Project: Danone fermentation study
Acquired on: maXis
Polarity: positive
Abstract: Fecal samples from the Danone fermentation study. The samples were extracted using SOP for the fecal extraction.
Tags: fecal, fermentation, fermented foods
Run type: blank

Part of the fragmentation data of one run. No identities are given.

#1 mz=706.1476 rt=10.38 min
87.044 6
117.092 8
200.115 7
229.145 6
247.823 5
365.136 60
366.142 13
686.805 7
687.140 11
702.502 6
703.813 13
704.147 13
704.482 19
706.149 100

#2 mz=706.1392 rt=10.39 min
81.029 7
87.042 15
117.091 13
175.131 7
337.109 7
365.134 58
366.142 19
505.336 5
686.798 15
687.145 9
703.818 13
704.151 28
704.491 28
706.146 100

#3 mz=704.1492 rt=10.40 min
87.044 20
115.075 9
117.085 9
175.133 12
186.124 9
215.149 11
247.156 13
255.154 10
365.136 100
366.132 9
690.118 10
700.488 12
702.487 14
704.151 33

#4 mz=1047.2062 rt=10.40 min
87.044 15
177.110 5
203.121 6
365.028 6
563.358 5
677.449 5
1023.703 11
1024.221 8
1024.708 6
1025.233 6
1044.220 21
1044.725 14
1045.244 22
1047.204 100

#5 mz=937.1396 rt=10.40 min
99.077 7
157.123 14
206.136 11
264.186 7
313.193 8
476.841 8
892.997 8
901.640 8
915.129 7
933.656 9
934.172 18
934.674 35
935.163 9
937.149 100

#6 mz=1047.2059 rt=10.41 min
87.042 6
99.089 5
233.168 3
341.216 2
417.255 3
592.373 2
1023.681 5
1024.193 4
1024.700 3
1044.231 18
1044.726 19
1044.974 3
1045.239 13
1047.209 100

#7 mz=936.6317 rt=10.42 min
81.030 8
87.044 10
157.124 8
226.953 8
747.500 6
914.135 10
932.156 23
932.642 17
933.622 7
933.770 7
934.174 18
934.663 38
934.728 8
936.643 100

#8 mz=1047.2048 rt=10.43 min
87.043 10
203.126 3
233.176 4
399.236 2
1001.207 2
1023.695 4
1024.203 4
1024.693 3
1025.208 5
1043.255 2
1044.229 27
1044.735 21
1045.224 15
1047.203 100

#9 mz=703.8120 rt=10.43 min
81.030 36
87.044 44
117.091 35
157.124 20
186.124 18
200.123 31
215.138 18
226.952 19
257.157 17
337.100 24
365.136 99
366.140 30
501.319 17
703.821 100

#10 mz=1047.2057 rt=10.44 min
99.077 5
145.091 4
287.181 4
371.241 3
417.249 3
1019.206 3
1023.702 5
1024.235 6
1025.197 3
1025.735 3
1044.224 23
1044.732 33
1045.229 23
1047.203 100

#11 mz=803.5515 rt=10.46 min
117.091 5
233.177 7
438.289 11
447.298 8
467.317 7
505.329 7
525.361 6
583.393 5
738.499 7
800.547 7
801.240 19
801.568 31
801.906 17
803.557 100

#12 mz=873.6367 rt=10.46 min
87.041 3
337.103 6
419.028 2
559.516 100
560.517 26
561.527 8
565.421 4
849.563 3
850.561 3
850.599 4
870.098 3
870.511 3
870.598 6
871.645 4

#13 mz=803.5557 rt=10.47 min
117.089 8
233.178 4
325.221 5
438.293 4
447.293 5
525.352 5
679.462 4
737.511 4
795.555 6
800.540 7
801.237 19
801.574 24
801.907 17
803.557 100

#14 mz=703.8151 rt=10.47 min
81.032 29
87.043 72
117.091 55
175.134 34
186.121 34
215.147 27
233.175 53
267.174 24
365.136 100
366.143 25
389.250 25
505.335 37
621.416 38
703.813 59

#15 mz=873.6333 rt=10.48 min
87.039 4
117.089 5
287.175 4
316.194 4
337.105 6
559.517 100
560.521 35
561.533 8
821.079 4
821.539 4
850.583 4
870.111 5
871.081 7
871.692 6

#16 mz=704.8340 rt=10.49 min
81.030 24
87.044 63
117.090 44
175.130 21
233.173 19
267.178 19
365.139 100
438.290 16
621.410 17
679.455 40
698.825 19
702.163 18
703.178 19
704.835 54

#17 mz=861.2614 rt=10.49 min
287.190 6
496.837 7
559.515 9
560.519 6
641.421 6
802.882 15
803.234 7
803.560 9
853.587 6
857.648 8
858.578 8
859.274 13
859.614 30
861.267 100

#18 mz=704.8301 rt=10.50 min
81.033 21
87.044 28
99.080 21
117.090 17
175.134 16
229.148 14
286.854 17
313.196 17
325.218 18
365.136 100
409.266 15
447.287 29
679.461 14
704.829 38

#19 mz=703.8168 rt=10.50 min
87.044 41
99.079 29
175.131 34
186.123 28
215.148 24
305.875 28
365.135 100
505.331 30
563.366 24
679.468 26
699.152 25
699.972 28
700.477 24
703.812 33

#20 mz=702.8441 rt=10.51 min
87.043 100
99.081 50
117.090 79
186.123 48
247.834 37
267.177 42
305.870 51
325.221 37
365.135 66
380.246 51
409.264 39
679.456 51
698.954 44
699.461 84

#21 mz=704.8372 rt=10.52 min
117.089 45
157.103 23
175.135 23
186.125 24
203.126 23
233.176 25
305.873 29
325.221 36
365.136 100
366.141 22
383.257 21
389.246 25
621.417 41
702.842 20

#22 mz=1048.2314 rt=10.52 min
87.044 5
795.521 3
795.559 3
911.617 3
1024.187 5
1024.706 5
1044.238 14
1044.734 13
1045.238 22
1045.760 19
1045.858 3
1046.258 8
1046.709 55
1048.229 100

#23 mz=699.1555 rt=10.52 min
87.044 76
115.074 79
117.092 82
186.127 57
233.173 42
247.836 69
305.873 52
409.274 54
447.290 100
467.306 47
496.333 58
559.518 85
679.457 59
695.459 62

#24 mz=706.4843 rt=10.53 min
87.044 3
117.089 4
244.160 2
267.177 3
365.136 12
366.139 3
389.250 3
679.461 3
703.814 3
704.146 4
704.488 12
704.826 11
704.976 3
706.484 100

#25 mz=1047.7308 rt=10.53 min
81.029 5
261.173 2
447.291 2
621.416 3
737.516 3
966.572 2
1023.712 2
1024.242 2
1024.689 3
1044.232 8
1044.711 12
1045.251 6
1045.740 12
1047.722 100

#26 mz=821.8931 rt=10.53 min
87.044 15
337.101 12
802.883 9
803.228 21
803.457 11
803.548 8
803.889 13
806.188 9
818.271 11
818.543 15
819.906 26
820.216 11
820.252 10
821.889 100

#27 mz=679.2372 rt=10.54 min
337.106 63
338.107 14
365.092 8
365.137 100
366.140 18
367.133 6
495.265 7
607.386 4
631.396 4
663.452 8
675.454 4
676.438 4
677.091 4
677.412 40

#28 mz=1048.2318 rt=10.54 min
87.043 3
117.092 2
389.245 2
795.536 2
911.620 2
1024.200 4
1024.712 5
1044.230 8
1044.719 10
1045.245 13
1045.768 10
1046.244 4
1046.706 44
1048.229 100

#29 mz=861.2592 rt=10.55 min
447.292 8
583.893 5
795.552 5
803.229 5
803.554 7
803.883 5
853.921 5
857.634 7
858.603 6
858.941 6
859.276 20
859.607 16
859.701 12
861.261 100

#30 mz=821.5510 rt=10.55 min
87.044 49
445.285 11
670.440 14
706.488 11
769.515 11
802.881 22
803.219 27
803.559 20
803.895 11
817.886 12
818.574 16
819.321 11
819.902 47
821.552 100

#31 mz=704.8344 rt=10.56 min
99.080 44
117.089 70
175.134 34
233.173 34
247.828 39
305.873 31
365.135 100
366.138 28
438.292 26
467.308 29
621.422 26
698.827 27
699.492 33
704.836 96

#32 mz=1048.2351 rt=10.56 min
87.044 8
99.082 3
200.126 2
621.414 3
622.417 3
679.457 4
853.570 3
1044.232 5
1044.722 10
1045.249 13
1045.755 16
1046.249 8
1046.706 30
1048.231 100

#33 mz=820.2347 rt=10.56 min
87.044 48
88.049 26
99.079 29
203.127 43
399.248 23
452.289 24
531.413 26
786.544 31
803.227 41
816.060 62
816.676 35
817.060 29
818.576 44
820.239 100

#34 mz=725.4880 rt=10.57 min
229.138 9
244.166 9
663.441 13
685.435 100
686.438 49
706.063 8
706.151 35
706.487 43
706.815 23
707.487 9
707.834 9
723.506 22
723.832 13
725.492 28

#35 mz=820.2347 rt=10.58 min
81.031 41
87.043 50
200.136 46
229.144 50
445.273 51
544.158 41
803.221 55
803.546 63
816.068 82
816.461 49
816.558 100
817.590 67
818.186 47
818.599 76

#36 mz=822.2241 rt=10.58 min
87.045 26
417.237 13
802.884 20
803.222 21
803.546 16
803.889 10
818.217 9
818.585 20
819.054 11
819.661 9
819.898 37
820.232 40
820.568 37
822.222 100

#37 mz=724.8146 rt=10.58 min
87.045 18
117.088 11
203.128 7
317.197 7
685.438 100
686.435 34
687.448 20
706.141 31
706.484 33
721.501 23
721.849 10
722.516 12
723.165 9
724.811 29

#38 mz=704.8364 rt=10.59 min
81.029 24
87.042 33
117.090 43
267.176 27
306.211 29
365.138 100
389.249 30
409.265 33
438.282 23
467.312 32
505.336 27
621.425 27
679.460 34
704.827 66

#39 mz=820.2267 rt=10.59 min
87.043 52
101.096 41
232.115 45
337.106 83
487.326 49
685.439 42
802.885 60
803.239 45
815.557 42
816.073 61
816.336 41
816.560 100
817.882 66
818.241 47

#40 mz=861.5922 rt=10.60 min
87.047 7
409.265 7
438.803 7
525.345 11
803.217 9
803.562 6
842.077 6
853.589 6
858.290 6
858.603 11
859.275 22
859.609 32
859.951 19
861.600 100

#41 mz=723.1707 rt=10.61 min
87.045 11
200.127 8
215.145 14
226.947 9
229.139 8
485.303 8
607.383 11
663.448 10
685.433 100
686.438 15
687.453 13
706.142 12
721.500 30
723.167 10

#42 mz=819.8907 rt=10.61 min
87.042 73
175.128 26
200.132 21
337.101 20
399.324 24
417.247 19
503.316 21
737.535 19
806.204 33
806.559 29
815.551 40
816.053 100
816.564 49
818.245 20

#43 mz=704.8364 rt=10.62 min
117.089 18
215.143 17
244.168 29
306.213 18
365.139 100
389.249 18
409.270 32
447.292 37
467.311 26
467.807 19
563.378 19
621.416 23
679.466 27
704.835 52

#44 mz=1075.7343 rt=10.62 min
87.043 16
226.953 10
337.104 9
803.559 18
909.587 11
1040.165 9
1047.733 17
1048.222 9
1052.663 10
1052.719 13
1073.229 38
1073.763 13
1074.164 12
1075.728 100

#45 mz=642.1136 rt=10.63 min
99.075 11
101.067 13
145.083 11
164.107 12
200.953 11
235.153 15
325.211 20
337.112 36
537.561 12
634.778 14
639.440 25
640.411 97
640.607 13
642.105 100

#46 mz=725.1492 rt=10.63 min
81.032 12
87.046 15
117.090 6
200.120 13
295.857 6
685.436 61
686.442 17
706.150 13
706.481 16
706.829 6
721.495 6
723.164 32
723.494 26
725.148 100

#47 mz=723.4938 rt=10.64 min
87.043 27
200.120 14
203.130 10
233.172 11
338.104 15
604.401 11
685.437 100
686.439 46
706.165 11
720.449 12
721.419 11
721.453 11
721.489 20
723.489 55

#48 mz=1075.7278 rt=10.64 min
87.043 18
200.957 6
226.948 5
515.324 6
545.374 7
591.371 9
764.749 6
823.543 9
861.602 6
1047.717 8
1048.236 7
1073.261 18
1073.752 19
1075.721 100

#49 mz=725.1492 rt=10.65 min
87.045 15
101.096 6
117.090 5
203.128 5
233.173 5
337.102 5
685.436 39
686.439 20
706.150 11
706.478 10
706.828 8
723.161 27
723.497 18
725.152 100

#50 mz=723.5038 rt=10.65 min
87.045 44
200.123 11
203.127 10
258.165 21
337.104 9
481.315 8
561.354 12
685.435 100
686.445 20
706.152 15
706.470 9
720.489 19
721.497 18
723.506 54

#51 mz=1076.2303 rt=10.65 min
87.043 15
171.101 6
267.125 5
319.208 5
337.106 10
797.846 5
856.224 6
925.404 6
1047.725 6
1053.717 8
1073.243 16
1073.747 17
1074.252 20
1076.228 100

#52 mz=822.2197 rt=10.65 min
319.206 5
371.234 5
731.890 5
802.622 5
803.218 10
803.541 9
818.888 5
819.260 8
819.577 7
819.893 30
820.242 43
820.568 34
820.695 9
822.225 100

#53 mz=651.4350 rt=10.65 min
99.079 3
117.089 3
337.105 100
338.107 20
339.120 3
438.792 2
647.440 5
648.103 7
648.358 3
648.437 6
648.771 3
649.414 3
649.455 4
651.441 13

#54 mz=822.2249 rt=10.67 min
81.029 8
87.044 15
117.095 7
364.250 6
802.894 6
803.208 7
803.886 7
807.219 6
818.547 6
819.067 6
819.906 21
820.234 46
820.565 36
822.228 100

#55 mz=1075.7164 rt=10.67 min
87.042 6
99.078 6
316.712 4
337.097 4
725.154 4
982.258 5
995.664 5
1024.212 5
1052.727 6
1053.229 5
1067.064 5
1073.243 26
1073.748 18
1075.721 100

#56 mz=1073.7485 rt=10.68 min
87.043 33
158.963 19
213.119 16
226.940 22
989.140 21
989.709 18
1052.026 21
1052.722 19
1069.264 15
1070.772 21
1071.271 17
1071.760 23
1071.801 22
1073.755 100

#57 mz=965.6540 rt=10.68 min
157.119 8
833.848 8
836.340 8
899.600 8
931.131 12
943.157 18
961.156 8
961.714 13
961.806 8
962.197 8
962.657 13
963.180 47
963.686 24
965.658 100

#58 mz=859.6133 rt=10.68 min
409.263 25
447.291 33
506.337 28
554.389 24
611.904 24
612.415 30
641.937 23
802.895 46
803.555 28
803.893 28
853.562 23
856.593 24
856.935 40
859.606 100

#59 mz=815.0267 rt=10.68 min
81.031 42
87.044 100
117.089 48
132.989 30
175.135 48
200.124 84
226.952 32
475.299 36
531.427 31
811.685 50
812.069 31
812.221 88
812.773 35
813.074 33

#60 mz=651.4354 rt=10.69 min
157.122 3
337.105 100
338.108 12
339.111 2
648.111 6
648.447 10
651.441 16
